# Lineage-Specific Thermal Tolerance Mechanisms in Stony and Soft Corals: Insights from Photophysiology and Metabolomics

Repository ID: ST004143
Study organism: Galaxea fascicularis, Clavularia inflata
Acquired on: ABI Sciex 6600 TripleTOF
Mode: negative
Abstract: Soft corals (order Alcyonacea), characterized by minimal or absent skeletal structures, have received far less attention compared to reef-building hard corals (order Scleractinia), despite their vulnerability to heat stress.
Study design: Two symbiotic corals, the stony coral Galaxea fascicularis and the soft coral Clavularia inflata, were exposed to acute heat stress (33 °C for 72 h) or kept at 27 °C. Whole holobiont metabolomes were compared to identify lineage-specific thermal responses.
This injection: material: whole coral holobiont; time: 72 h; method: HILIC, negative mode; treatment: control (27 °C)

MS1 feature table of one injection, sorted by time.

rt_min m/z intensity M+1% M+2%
3.17 1103.705 5.6e3 68 54
3.17 684.427 4.4e3 - -
3.17 419.168 4.0e3 - -
3.17 319.151 3.2e3 - -
3.17 129.019 3.1e3 - -
3.17 463.254 2.9e3 - -
3.17 301.141 2.5e3 - -
3.17 146.028 2.1e3 - -
3.18 622.366 3.9e4 30 -
3.18 395.256 3.3e4 22 -
3.18 523.350 1.5e4 28 -
3.18 208.119 1.1e4 - -
3.18 631.310 5.4e3 - -
3.18 997.671 3.8e3 - -
3.18 579.262 2.1e3 - -
3.18 422.273 1.9e3 - -
3.20 538.647 2.5e4 30 -
3.20 496.302 1.8e4 22 -
3.20 377.245 8.9e3 18 -
3.20 1057.736 3.9e3 - -
3.20 1019.755 2.8e3 - -
3.20 415.187 2.3e3 - -
3.20 210.044 1.9e3 - -
3.21 919.650 1.5e4 41 -
3.21 945.666 1.4e4 51 -
3.21 452.276 1.1e4 20 14
3.21 780.351 9.3e3 - -
3.21 528.337 9.0e3 17 -
3.21 552.364 8.4e3 - -
3.21 464.848 6.6e3 29 -
3.21 422.191 5.4e3 - -
3.21 1055.735 5.2e3 - -
3.21 638.338 4.9e3 - -
3.21 484.312 4.7e3 - -
3.21 382.146 4.2e3 - -
3.21 551.306 3.8e3 - -
3.21 476.273 3.4e3 - -
3.21 470.295 3.3e3 - -
3.21 416.165 2.6e3 - -
3.21 300.041 2.1e3 - -
3.21 660.333 2.1e3 - -
3.22 538.349 3.1e4 27 -
3.22 624.317 2.1e4 28 -
3.22 548.325 1.9e4 31 -
3.22 608.339 1.8e4 40 40
3.22 143.071 1.4e4 8 -
3.22 919.645 1.4e4 47 -
3.22 429.271 1.2e4 17 -
3.22 933.665 9.8e3 55 -
3.22 159.093 7.9e3 - -
3.22 429.196 5.9e3 - -
3.22 706.307 5.5e3 38 -
3.22 266.051 5.5e3 - -
3.22 690.332 4.0e3 42 -
3.22 461.242 3.8e3 - -
3.22 564.299 3.6e3 - -
3.22 364.186 3.3e3 - -
3.22 694.303 3.2e3 - -
3.22 349.031 3.1e3 - -
3.22 514.320 2.9e3 - -
3.22 765.379 2.7e3 - -
3.22 191.019 1.8e3 - -
3.23 494.286 5.1e3 25 -
3.23 433.245 4.7e3 - -
3.23 546.304 4.3e3 - -
3.23 905.638 3.8e3 48 -
3.23 500.304 3.5e3 - -
3.23 334.060 2.9e3 - -
3.23 462.251 2.2e3 - -
3.23 625.223 1.9e3 - -
3.24 452.313 2.6e4 21 -
3.24 622.300 7.7e3 - -
3.24 606.323 6.0e3 42 -
3.24 671.511 4.4e3 41 -
3.24 343.078 3.8e3 - -
3.24 1034.495 3.3e3 79 -
3.24 415.182 2.8e3 - -
3.24 384.078 2.6e3 - -
3.24 357.059 2.5e3 - -
3.24 1007.477 2.3e3 - -
3.24 225.062 2.1e3 - -
3.24 1018.505 2.0e3 54 -
3.24 562.284 2.0e3 - -
3.25 349.077 2.0e4 - -
3.25 450.261 1.1e4 26 -
3.25 116.929 5.8e3 - -
3.25 971.499 4.7e3 60 -
3.25 1084.547 3.4e3 65 -
3.25 169.062 2.2e3 - -
3.25 373.103 2.1e3 - -
3.25 370.098 2.1e3 - -
3.26 468.272 2.6e4 22 -
3.26 512.335 2.1e4 26 -
3.26 652.369 1.7e4 37 13
3.26 252.146 8.1e3 12 -
3.27 657.497 3.2e4 39 12
3.27 596.288 2.1e4 33 17
3.27 520.293 1.9e4 38 19
3.27 580.308 1.8e4 46 28
3.27 877.604 7.1e3 48 -
